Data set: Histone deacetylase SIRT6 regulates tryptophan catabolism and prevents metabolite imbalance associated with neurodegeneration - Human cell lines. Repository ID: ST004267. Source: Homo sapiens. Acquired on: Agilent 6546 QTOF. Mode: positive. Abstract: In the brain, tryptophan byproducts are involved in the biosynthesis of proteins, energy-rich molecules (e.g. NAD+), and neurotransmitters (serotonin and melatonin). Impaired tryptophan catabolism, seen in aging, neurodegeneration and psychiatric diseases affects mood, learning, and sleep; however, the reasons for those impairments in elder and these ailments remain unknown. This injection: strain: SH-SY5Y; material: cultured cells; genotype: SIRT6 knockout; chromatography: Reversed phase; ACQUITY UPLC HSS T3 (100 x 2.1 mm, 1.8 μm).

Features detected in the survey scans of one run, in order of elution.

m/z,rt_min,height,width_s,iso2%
305.148,1.08,4.3e4,5,-
265.145,1.10,2.5e4,8,-
85.089,1.12,7.0e4,10,-
102.617,1.14,6.3e4,9,-
58.065,1.14,5.4e4,10,-
320.302,1.14,3.8e4,8,-
94.104,1.14,3.3e4,8,-
183.141,1.14,2.1e4,10,-
245.234,1.18,9.5e4,6,-
109.597,1.18,8.5e4,11,-
308.091,1.18,7.6e4,13,-
145.049,1.18,3.8e4,13,-
145.607,1.18,3.8e4,8,-
79.586,1.18,3.7e4,10,-
98.096,1.18,3.7e4,11,-
377.676,1.18,3.2e4,6,-
306.138,1.18,3.0e4,5,-
85.028,1.18,3.0e4,13,-
291.640,1.18,2.9e4,13,-
154.613,1.18,2.7e4,8,-
172.181,1.18,2.7e4,8,-
178.120,1.18,2.6e4,8,-
123.120,1.18,2.4e4,8,-
65.073,1.18,2.3e4,11,-
136.602,1.18,2.1e4,11,-
86.594,1.18,2.0e4,9,-
127.039,1.18,1.9e4,13,-
300.645,1.20,8.8e4,13,-
458.703,1.20,2.8e4,6,-
233.128,1.20,2.0e4,11,-
180.990,1.22,4.5e4,9,-
354.129,1.22,3.8e4,9,-
93.504,1.22,2.2e4,8,-
82.537,1.25,1.4e5,10,-
296.965,1.25,9.0e4,6,20
190.979,1.25,6.9e4,8,-
149.953,1.25,6.2e4,6,-
192.976,1.25,3.9e4,6,63
82.039,1.25,3.9e4,8,-
151.950,1.25,3.5e4,6,-
139.963,1.25,3.5e4,8,-
146.497,1.25,3.5e4,6,-
244.947,1.25,3.4e4,9,-
97.969,1.25,3.0e4,9,-
83.536,1.25,2.7e4,8,-
181.988,1.25,2.7e4,6,-
115.123,1.25,2.7e4,11,-
341.923,1.25,2.6e4,6,-
202.153,1.25,2.5e4,8,-
140.962,1.25,2.4e4,6,-
271.916,1.25,2.2e4,6,-
253.944,1.25,2.0e4,6,-
156.014,1.27,1.6e5,9,20
66.019,1.27,1.6e5,9,-
77.994,1.27,1.3e5,9,-
110.509,1.27,1.1e5,9,-
337.969,1.27,1.1e5,8,-
131.023,1.27,9.4e4,9,-
309.974,1.27,9.1e4,9,-
131.521,1.27,9.1e4,9,-
169.046,1.27,9.0e4,9,-
241.999,1.27,8.8e4,9,-
423.954,1.27,8.7e4,8,-
338.969,1.27,8.0e4,8,-
268.948,1.27,7.8e4,8,-
62.024,1.27,7.8e4,9,-
425.953,1.27,6.1e4,8,-
339.967,1.27,6.0e4,8,14
51.985,1.27,5.7e4,8,-
424.956,1.27,5.5e4,8,-
382.928,1.27,5.4e4,8,-
82.014,1.27,5.4e4,9,-
67.021,1.27,5.3e4,9,-
50.988,1.27,5.2e4,9,-
201.652,1.27,5.0e4,10,-
311.972,1.27,4.8e4,8,-
114.988,1.27,4.5e4,9,-
310.975,1.27,4.3e4,8,-
281.979,1.27,4.2e4,8,-
263.933,1.27,4.1e4,6,-
70.980,1.27,4.1e4,9,-
96.011,1.27,4.0e4,9,-
280.979,1.27,3.9e4,8,-
192.062,1.27,3.9e4,9,18
170.042,1.27,3.9e4,9,-
69.983,1.27,3.9e4,9,-
83.036,1.27,3.8e4,9,-
138.511,1.27,3.8e4,8,-
83.517,1.27,3.7e4,9,-
410.922,1.27,3.7e4,8,-
384.926,1.27,3.6e4,8,-
353.946,1.27,3.6e4,8,-
270.946,1.27,3.5e4,8,-
269.949,1.27,3.5e4,8,-
198.940,1.27,3.4e4,9,-
281.479,1.27,3.4e4,8,-
215.667,1.27,3.2e4,8,-
95.545,1.27,3.1e4,9,-
383.929,1.27,3.1e4,8,-
243.000,1.27,3.0e4,9,-
93.012,1.27,3.0e4,9,-
218.186,1.27,3.0e4,15,-
132.998,1.27,2.9e4,8,-
426.953,1.27,2.9e4,8,-
243.997,1.27,2.8e4,8,-
116.524,1.27,2.6e4,8,-
296.943,1.27,2.5e4,8,46
153.948,1.27,2.5e4,8,-
91.014,1.27,2.4e4,8,-
412.922,1.27,2.4e4,6,-
129.979,1.27,2.4e4,8,-
496.909,1.27,2.3e4,8,-
411.924,1.27,2.2e4,6,-
111.508,1.27,2.2e4,6,-
171.006,1.27,2.2e4,8,-
68.016,1.27,2.1e4,8,-
304.959,1.27,2.1e4,5,-
497.910,1.27,2.1e4,8,-
200.973,1.27,1.9e4,8,-
183.964,1.27,1.9e4,6,-
170.066,1.27,1.9e4,8,-
103.123,1.29,1.6e5,8,-
308.218,1.29,1.5e5,14,-
84.960,1.29,1.2e5,9,-
82.022,1.29,9.2e4,10,-
399.144,1.29,8.2e4,5,-
200.076,1.29,8.2e4,5,-
102.034,1.29,7.7e4,10,-
102.055,1.29,7.0e4,5,-
298.097,1.29,6.8e4,5,-
89.107,1.29,6.4e4,9,-
117.997,1.29,6.1e4,9,-
86.096,1.29,4.5e4,8,-
132.077,1.29,3.5e4,8,-
234.181,1.29,3.2e4,10,-
263.146,1.29,2.6e4,10,-
117.594,1.29,2.0e4,8,-
79.991,1.29,1.9e4,10,-
72.081,1.31,5.6e4,15,-
280.993,1.31,3.6e4,8,-
101.107,1.31,2.4e4,9,-
197.040,1.31,2.1e4,9,-
161.128,1.31,1.9e4,6,-
51.057,1.33,1.5e5,5,-
133.097,1.33,1.2e5,5,-
130.086,1.33,8.9e4,5,-
160.181,1.33,8.3e4,14,-
215.088,1.33,6.7e4,5,-
487.213,1.33,2.5e4,5,-
214.140,1.33,2.2e4,10,-
75.092,1.33,2.0e4,13,-
170.093,1.33,2.0e4,5,-
105.042,1.35,1.5e5,6,-
169.095,1.35,1.2e5,6,-
318.937,1.35,1.2e5,4,-
386.924,1.35,8.5e4,5,-
140.068,1.35,6.2e4,5,-
65.013,1.35,5.0e4,5,-
136.970,1.35,4.3e4,4,-
252.948,1.35,3.2e4,5,-
203.186,1.35,2.2e4,9,-
340.931,1.37,1.3e5,5,-
279.229,1.37,8.7e4,8,-
384.966,1.37,6.5e4,4,-
168.147,1.37,6.2e4,8,-
111.089,1.37,5.7e4,6,-
178.059,1.37,4.9e4,8,-
498.903,1.37,4.9e4,14,-
307.260,1.37,4.3e4,8,-
700.876,1.37,3.3e4,5,-
634.876,1.37,3.2e4,5,-
702.863,1.37,2.7e4,5,-
790.848,1.37,1.8e4,5,-
406.949,1.39,1.4e5,5,-
764.003,1.39,1.2e5,5,-
474.935,1.39,1.0e5,5,-
742.019,1.39,9.3e4,5,-
564.904,1.39,6.2e4,5,-
652.049,1.39,5.9e4,5,-
632.891,1.39,5.1e4,5,-
618.896,1.39,4.4e4,5,-
549.934,1.39,4.2e4,5,-
106.951,1.39,4.1e4,6,-
550.913,1.39,4.0e4,5,-
708.865,1.39,2.6e4,5,-
640.881,1.39,2.5e4,6,-
617.911,1.39,2.1e4,5,-
164.921,1.41,1.1e5,5,-
232.908,1.41,8.4e4,5,-
300.895,1.41,5.9e4,5,-
368.883,1.41,4.2e4,5,-
305.000,1.41,3.5e4,4,-
662.872,1.41,3.5e4,5,-
191.077,1.43,1.5e5,5,-
294.939,1.43,1.4e5,6,-
362.926,1.43,1.3e5,6,-
430.913,1.43,8.3e4,6,-
184.073,1.43,8.1e4,4,-
242.925,1.43,6.4e4,6,-
200.041,1.43,5.8e4,5,-
